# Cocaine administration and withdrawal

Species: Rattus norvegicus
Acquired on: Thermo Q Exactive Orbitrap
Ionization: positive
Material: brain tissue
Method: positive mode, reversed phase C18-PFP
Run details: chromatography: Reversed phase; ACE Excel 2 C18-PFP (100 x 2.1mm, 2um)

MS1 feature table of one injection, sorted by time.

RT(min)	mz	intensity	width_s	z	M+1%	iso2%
5.39	696.7	3.1e4	3	-	-	-
5.39	341.3	2.8e4	6	-	-	-
5.39	585.3	2.7e4	11	-	-	-
5.39	506.2	2.7e4	4	-	-	-
5.39	494.2	1.0e5	4	-	-	-
5.39	244.2	9.9e4	2	-	-	-
5.39	533.3	7.9e4	3	-	-	-
5.39	534.1	7.7e4	3	-	-	-
5.39	471.4	7.1e4	2	1	34	-
5.39	523.2	5.5e4	2	1	32	-
5.39	470.0	4.3e4	2	-	-	-
5.39	253.1	3.8e4	5	-	-	-
5.39	514.3	3.6e4	5	-	-	-
5.39	676.6	3.5e4	2	-	-	-
5.39	518.4	3.0e4	4	-	-	-
5.39	246.1	3.0e4	2	-	-	-
5.40	96.0	7.7e4	12	-	-	-
5.40	104.3	4.8e4	2	-	-	-
5.40	476.2	3.1e4	4	-	-	-
5.40	615.5	2.9e4	8	-	-	-
5.41	541.3	2.9e4	9	-	-	-
5.42	638.2	8.7e4	5	-	-	-
5.42	373.4	4.2e4	3	-	-	-
5.42	239.3	3.2e4	5	-	-	-
5.42	643.1	2.8e4	4	-	-	-
5.42	368.2	6.6e4	2	-	-	-
5.42	302.1	4.2e4	3	-	-	-
5.42	256.5	4.2e4	3	-	-	-
5.42	367.6	3.6e4	2	-	-	-
5.42	385.4	3.6e4	5	-	-	-
5.42	495.4	3.5e4	4	-	-	-
5.42	162.1	3.0e4	4	-	-	-
5.42	692.2	2.8e4	5	-	-	-
5.43	160.4	4.1e4	5	-	-	-
5.43	317.3	3.3e4	5	-	-	-
5.44	318.2	1.0e5	3	1	27	-
5.44	714.2	7.3e4	2	-	-	-
5.44	185.3	7.2e4	5	-	-	-
5.44	639.3	5.6e4	5	-	-	-
5.44	720.5	3.0e4	3	-	-	-
